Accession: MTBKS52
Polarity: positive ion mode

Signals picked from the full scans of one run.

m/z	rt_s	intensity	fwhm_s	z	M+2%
647.627	1033	5.4e1	10	-	-
680.696	1033	5.1e1	4	-	-
652.680	1033	4.9e1	3	-	-
682.654	1033	4.8e1	5	-	-
587.525	1033	4.3e1	9	-	-
546.495	1033	3.6e1	11	-	-
526.441	1033	3.0e1	12	-	-
544.483	1033	2.7e1	5	-	-
737.713	1033	2.5e1	5	-	-
491.438	1033	2.1e1	6	-	-
341.270	1033	1.7e1	4	-	-
615.561	1033	5.0e1	15	-	-
675.669	1033	4.6e1	6	-	-
601.541	1033	4.3e1	6	-	-
445.326	1033	3.2e1	3	-	-
723.676	1033	2.4e1	6	-	-
505.456	1033	1.9e1	5	-	-
548.515	1034	5.0e1	13	-	-
563.537	1034	5.0e1	11	-	-
613.547	1034	4.2e1	6	-	-
522.510	1034	3.6e1	4	-	-
696.685	1034	3.4e1	4	-	-
689.667	1034	3.3e1	3	-	-
573.522	1034	3.1e1	4	-	-
265.967	1034	2.8e1	6	-	-
129.993	1034	2.6e1	9	-	-
528.422	1034	1.8e1	5	-	-
723.521	1034	1.6e1	6	-	-
182.197	1034	5.4e1	7	-	-
526.539	1034	4.5e1	13	-	-
487.378	1034	4.3e1	9	-	-
399.313	1034	4.3e1	10	-	-
585.526	1034	3.8e1	6	-	-
561.524	1034	3.6e1	5	-	-
523.498	1034	3.4e1	8	-	-
665.469	1034	3.4e1	5	-	-
521.490	1034	3.0e1	11	-	-
641.589	1035	4.2e1	8	-	-
684.637	1035	4.1e1	8	-	-
754.711	1035	2.9e1	7	-	-
547.490	1035	2.8e1	4	-	-
506.469	1035	2.7e1	6	-	-
514.535	1035	2.3e1	6	-	-
741.699	1035	2.1e1	4	-	-
513.433	1035	1.6e1	9	-	-
690.691	1035	5.4e1	10	-	-
693.674	1035	4.5e1	3	-	-
657.613	1035	4.4e1	11	-	-
724.686	1035	4.0e1	4	-	-
572.516	1035	3.7e1	4	-	-
671.614	1035	3.3e1	5	-	-
742.706	1035	2.7e1	6	-	-
484.495	1035	1.8e1	10	-	-
628.584	1036	5.3e1	6	-	-
663.658	1036	4.8e1	4	-	-
683.636	1036	4.4e1	21	-	-
537.523	1036	4.0e1	26	-	-
557.480	1036	2.8e1	7	-	-
542.575	1036	2.2e1	5	-	-
685.214	1036	1.9e1	3	-	-
589.542	1036	5.1e1	4	-	-
675.648	1036	4.9e1	16	-	-
547.502	1036	3.2e1	6	-	-
558.503	1036	3.1e1	3	-	-
158.969	1036	2.0e1	5	-	-
645.619	1037	5.4e1	4	-	-
540.552	1037	5.3e1	13	-	-
574.535	1037	5.3e1	2	-	-
551.535	1037	5.0e1	8	-	-
575.531	1037	4.1e1	4	-	-
570.472	1037	3.5e1	5	-	-
313.240	1037	2.9e1	4	-	-
681.476	1037	1.2e1	3	-	-
736.711	1037	3.8e1	5	-	-
611.633	1037	3.6e1	5	-	-
498.507	1037	3.1e1	13	-	-
719.715	1037	3.1e1	8	-	-
555.456	1037	2.2e1	9	-	-
450.414	1037	1.5e1	5	-	-
357.268	1038	4.9e1	4	-	-
587.531	1038	4.1e1	7	-	-
712.663	1038	3.9e1	5	-	-
419.324	1038	3.5e1	6	-	-
669.623	1038	3.2e1	6	-	-
391.294	1038	3.2e1	3	-	-
570.605	1038	3.1e1	6	-	-
536.521	1038	5.4e1	8	-	-
565.556	1038	5.1e1	7	-	-
603.566	1038	5.0e1	9	-	-
534.503	1038	4.4e1	18	-	-
487.378	1038	3.5e1	4	-	-
597.519	1038	2.9e1	4	-	-
473.359	1038	2.7e1	4	-	-
226.955	1038	2.1e1	3	-	-
493.461	1038	1.7e1	9	-	-
524.518	1039	5.2e1	3	-	-
664.465	1039	3.6e1	2	-	-
217.108	1039	3.3e1	4	-	-
355.287	1039	2.3e1	5	-	-
250.184	1039	1.6e1	8	-	-
551.545	1039	4.3e1	6	-	-
522.505	1039	3.9e1	7	-	-
313.237	1039	3.3e1	3	-	-
519.463	1039	2.7e1	3	-	-
528.559	1039	2.1e1	8	-	-
304.981	1039	1.7e1	6	-	-
158.974	1039	1.4e1	5	-	-
671.628	1040	4.8e1	12	-	-
613.551	1040	3.7e1	7	-	-
445.324	1040	3.7e1	5	-	-
520.489	1040	3.4e1	14	-	-
265.968	1040	2.7e1	6	-	-
731.717	1040	2.2e1	7	-	-
464.417	1040	1.8e1	8	-	-
739.697	1040	1.7e1	6	-	-
394.353	1040	1.7e1	3	-	-
686.646	1040	5.0e1	5	-	-
728.695	1040	4.7e1	6	-	-
524.523	1040	4.6e1	14	-	-
598.519	1040	2.5e1	4	-	-
226.959	1040	2.0e1	3	-	-
407.340	1040	1.4e1	3	-	-
643.589	1041	4.3e1	17	-	-
656.615	1041	4.1e1	6	-	-
673.654	1041	4.1e1	3	-	-
703.665	1041	3.7e1	4	-	-
611.642	1041	3.5e1	3	-	-
640.580	1041	3.4e1	4	-	-
653.683	1041	3.0e1	3	-	-
762.745	1041	2.6e1	6	-	-
339.354	1041	2.6e1	4	-	-
484.486	1041	2.0e1	4	-	-
543.477	1041	1.9e1	3	-	-
560.520	1041	4.3e1	10	-	-
691.532	1041	4.3e1	4	-	-
689.665	1041	4.1e1	5	-	-
583.599	1041	3.8e1	10	-	-
512.527	1041	3.6e1	7	-	-
497.488	1041	2.5e1	4	-	-
147.935	1041	1.1e1	4	-	-
645.605	1042	5.3e1	7	-	-
600.556	1042	4.2e1	9	-	-
539.537	1042	3.3e1	3	-	-
496.481	1042	3.1e1	7	-	-
527.538	1042	2.5e1	4	-	-
480.436	1042	2.3e1	4	-	-
500.522	1042	1.9e1	5	-	-
567.571	1042	5.1e1	6	-	-
508.494	1042	4.5e1	5	-	-
546.504	1042	3.8e1	13	-	-
585.525	1042	3.4e1	5	-	-
429.324	1042	2.8e1	7	-	-
371.289	1042	2.5e1	6	-	-
771.722	1042	1.8e1	3	-	-
452.409	1042	1.6e1	8	-	-
682.653	1043	5.2e1	8	-	-
694.698	1043	4.8e1	5	-	-
698.649	1043	4.3e1	6	-	-
746.733	1043	3.1e1	2	-	-
273.169	1043	2.5e1	5	-	-
511.506	1043	2.4e1	4	-	-
556.464	1043	2.2e1	5	-	-
753.723	1043	1.8e1	6	-	-
615.555	1043	4.9e1	3	-	-
718.700	1043	4.8e1	3	-	-
357.273	1043	4.2e1	8	-	-
510.501	1043	4.1e1	6	-	-
573.510	1043	3.5e1	3	-	-
313.243	1043	3.0e1	4	-	-
525.524	1043	3.0e1	4	-	-
419.317	1043	2.2e1	3	-	-
407.332	1043	1.9e1	6	-	-
491.435	1043	1.8e1	5	-	-
575.525	1044	4.5e1	5	-	-
561.521	1044	3.8e1	3	-	-
744.695	1044	3.2e1	4	-	-
530.456	1044	2.3e1	6	-	-
105.959	1044	1.3e1	4	-	-
661.645	1044	5.0e1	3	-	-
575.538	1044	3.6e1	7	-	-
772.681	1044	3.6e1	5	-	-
484.395	1044	2.0e1	5	-	-
672.636	1045	5.3e1	5	-	-
570.505	1045	3.5e1	6	-	-
443.340	1045	3.4e1	13	-	-
528.547	1045	2.4e1	10	-	-
544.500	1045	2.3e1	3	-	-
541.566	1045	2.0e1	3	-	-
327.257	1045	1.8e1	3	-	-
743.676	1045	1.5e1	5	-	-
136.028	1045	1.5e1	11	-	-
785.720	1045	1.2e1	4	-	-
720.717	1045	4.8e1	4	-	-
702.691	1045	4.8e1	9	-	-
535.501	1045	4.3e1	12	-	-
712.661	1045	3.7e1	7	-	-
714.694	1045	3.2e1	3	-	-
733.558	1045	2.9e1	7	-	-
675.661	1046	5.3e1	16	-	-
601.545	1046	5.1e1	5	-	-
658.635	1046	4.7e1	3	-	-
657.618	1046	3.9e1	9	-	-
569.588	1046	3.2e1	9	-	-
103.959	1046	2.5e1	28	-	-
584.623	1046	2.5e1	3	-	-
532.487	1046	2.4e1	3	-	-
511.514	1046	2.3e1	3	-	-
495.474	1046	2.2e1	4	-	-
485.391	1046	1.8e1	6	-	-
615.551	1047	4.8e1	3	-	-
522.507	1047	4.2e1	14	-	-
496.491	1047	3.3e1	8	-	-
599.523	1047	3.0e1	3	-	-
501.399	1047	1.6e1	4	-	-
466.435	1047	1.6e1	5	-	-
640.584	1047	5.2e1	6	-	-
766.518	1047	3.9e1	3	-	-
500.522	1047	2.1e1	3	-	-
505.446	1047	2.1e1	7	-	-
226.961	1047	2.0e1	4	-	-
605.444	1047	1.8e1	5	-	-
536.518	1048	5.3e1	10	-	-
563.524	1048	4.9e1	7	-	-
625.636	1048	4.6e1	7	-	-
677.671	1048	4.3e1	7	-	-
567.578	1048	4.3e1	4	-	-
561.511	1048	3.6e1	3	-	-
508.492	1048	3.4e1	7	-	-
570.599	1048	3.3e1	24	-	-
611.641	1048	3.0e1	8	-	-
556.589	1048	2.6e1	4	-	-
768.739	1048	1.8e1	6	-	-
493.444	1048	1.8e1	3	-	-
730.696	1049	3.7e1	6	-	-
585.521	1049	3.5e1	4	-	-
539.534	1049	3.3e1	4	-	-
487.380	1049	2.8e1	10	-	-
693.719	1049	2.8e1	4	-	-
761.597	1049	2.0e1	6	-	-
742.492	1049	1.9e1	9	-	-
111.020	1049	1.0e1	6	-	-
628.573	1049	5.1e1	3	-	-
533.489	1049	3.4e1	9	-	-
509.482	1049	3.1e1	7	-	-
584.612	1049	2.9e1	4	-	-
670.625	1050	5.0e1	15	-	-
722.717	1050	4.7e1	7	-	-
567.566	1050	4.5e1	5	-	-
669.621	1050	4.5e1	5	-	-
615.561	1050	4.3e1	9	-	-
765.545	1050	2.9e1	4	-	-
664.466	1050	2.6e1	5	-	-
273.174	1050	2.3e1	8	-	-
751.720	1050	2.1e1	5	-	-
696.658	1050	5.0e1	11	-	-
560.527	1050	4.4e1	7	-	-
661.487	1050	4.3e1	4	-	-
679.670	1050	3.9e1	5	-	-
641.575	1050	3.9e1	5	-	-
694.503	1050	2.7e1	5	-	-
699.666	1050	2.6e1	5	-	-
749.723	1050	1.9e1	3	-	-
499.403	1050	1.2e1	5	-	-
689.668	1051	3.8e1	5	-	-
546.497	1051	3.5e1	8	-	-
559.496	1051	3.4e1	8	-	-
599.549	1051	3.3e1	4	-	-
703.690	1051	3.0e1	4	-	-
584.514	1051	2.9e1	3	-	-
112.088	1051	2.5e1	6	-	-
540.552	1051	5.3e1	6	-	-
548.525	1051	5.3e1	6	-	-
716.684	1051	4.4e1	7	-	-
571.497	1051	2.8e1	4	-	-
385.290	1051	2.2e1	5	-	-
687.652	1052	3.6e1	7	-	-
217.108	1052	3.3e1	11	-	-
545.483	1052	3.1e1	10	-	-
744.727	1052	3.0e1	4	-	-
521.485	1052	3.0e1	11	-	-
506.479	1052	2.7e1	5	-	-
498.515	1052	2.3e1	7	-	-
686.469	1052	1.9e1	4	-	-
504.460	1052	1.5e1	4	-	-
710.689	1052	5.4e1	4	-	-
684.629	1052	5.0e1	6	-	-
574.543	1052	4.7e1	5	-	-
561.518	1052	4.6e1	4	-	-
742.690	1052	4.4e1	4	-	-
671.614	1052	4.3e1	7	-	-
654.608	1052	4.2e1	5	-	-
551.535	1052	4.1e1	6	-	-
600.550	1052	3.9e1	12	-	-
525.513	1052	3.3e1	3	-	-
341.271	1052	2.0e1	13	-	-
513.533	1052	1.2e1	3	-	-
657.603	1053	5.1e1	12	-	-
659.634	1053	4.6e1	6	-	-
526.539	1053	4.2e1	3	-	-
512.519	1053	3.5e1	3	-	-
586.534	1053	3.0e1	3	-	-
498.499	1053	2.5e1	4	-	-
457.351	1053	1.9e1	4	-	-
492.456	1053	1.8e1	11	-	-
419.326	1053	1.7e1	5	-	-
534.505	1053	4.3e1	6	-	-
696.668	1053	4.2e1	3	-	-
557.475	1053	3.7e1	10	-	-
510.501	1053	3.7e1	6	-	-
585.512	1053	3.1e1	4	-	-
766.729	1053	2.6e1	3	-	-
526.435	1053	1.8e1	4	-	-
688.677	1054	5.2e1	7	-	-
612.558	1054	3.9e1	8	-	-
685.639	1054	3.7e1	3	-	-
533.482	1054	3.5e1	14	-	-
532.484	1054	2.6e1	4	-	-
399.321	1054	2.5e1	8	-	-
480.453	1054	2.2e1	7	-	-
485.390	1054	1.5e1	5	-	-
201.238	1054	4.9e1	3	-	-
748.706	1054	4.2e1	5	-	-
128.146	1054	2.9e1	3	-	-
584.496	1054	2.6e1	3	-	-
533.372	1054	2.4e1	2	-	-
695.657	1055	3.4e1	4	-	-
728.673	1055	3.4e1	5	-	-
102.093	1055	2.6e1	8	-	-
124.093	1055	1.4e1	5	-	-
357.268	1055	5.1e1	18	-	-
655.603	1055	3.9e1	5	-	-
413.279	1055	2.9e1	5	-	-
765.552	1055	2.6e1	6	-	-
473.359	1055	2.2e1	10	-	-
129.991	1056	3.8e1	13	-	-
102.129	1056	3.8e1	33	-	-
531.398	1056	2.0e1	4	-	-
493.462	1056	1.6e1	5	-	-
645.602	1056	5.3e1	6	-	-
671.624	1056	5.3e1	4	-	-
643.592	1056	5.1e1	10	-	-
686.652	1056	4.8e1	5	-	-
718.698	1056	4.7e1	7	-	-
385.308	1056	3.7e1	6	-	-
685.451	1056	3.4e1	8	-	-
766.743	1056	2.9e1	3	-	-
572.521	1056	2.9e1	4	-	-
598.528	1056	2.5e1	4	-	-
135.007	1056	1.9e1	7	-	-
707.485	1056	1.6e1	5	-	-
452.419	1056	1.3e1	7	-	-
684.640	1057	4.2e1	4	-	-
158.969	1057	4.1e1	4	-	-
764.556	1057	4.0e1	4	-	-
537.525	1057	3.2e1	4	-	-
520.493	1057	2.6e1	4	-	-
533.385	1057	2.1e1	4	-	-
544.479	1057	2.0e1	5	-	-
805.760	1057	1.6e1	4	-	-
430.923	1057	4.1e1	6	-	-
598.626	1057	3.6e1	10	-	-
718.710	1058	5.0e1	9	-	-
642.595	1058	4.8e1	21	-	-
655.595	1058	3.3e1	5	-	-
362.933	1058	3.0e1	4	-	-
509.475	1058	2.8e1	6	-	-
506.472	1058	1.9e1	3	-	-
588.559	1058	5.4e1	7	-	-
535.507	1058	3.5e1	4	-	-
136.024	1058	1.1e1	6	-	-
562.533	1059	5.3e1	8	-	-
536.513	1059	5.0e1	3	-	-
545.477	1059	3.0e1	6	-	-
532.493	1059	2.5e1	8	-	-
273.175	1059	2.2e1	6	-	-
698.651	1059	4.5e1	9	-	-
685.633	1059	4.3e1	13	-	-
725.675	1059	3.3e1	4	-	-
584.622	1059	2.2e1	5	-	-
401.947	1059	2.0e1	5	-	-
553.555	1060	5.0e1	10	-	-
560.524	1060	4.8e1	12	-	-
546.509	1060	3.3e1	3	-	-
498.905	1060	1.9e1	5	-	-
359.239	1060	1.7e1	6	-	-
407.341	1060	1.4e1	9	-	-
748.716	1060	3.4e1	5	-	-
681.618	1060	3.4e1	5	-	-
583.608	1060	3.3e1	10	-	-
494.468	1060	2.6e1	10	-	-
484.485	1060	2.2e1	6	-	-
733.554	1060	2.2e1	6	-	-
410.366	1060	1.4e1	3	-	-
507.464	1061	2.4e1	5	-	-
577.395	1061	2.2e1	5	-	-
771.708	1061	2.1e1	4	-	-
510.508	1061	4.3e1	6	-	-
689.666	1061	4.2e1	5	-	-
759.671	1061	3.5e1	8	-	-
559.503	1061	2.9e1	6	-	-
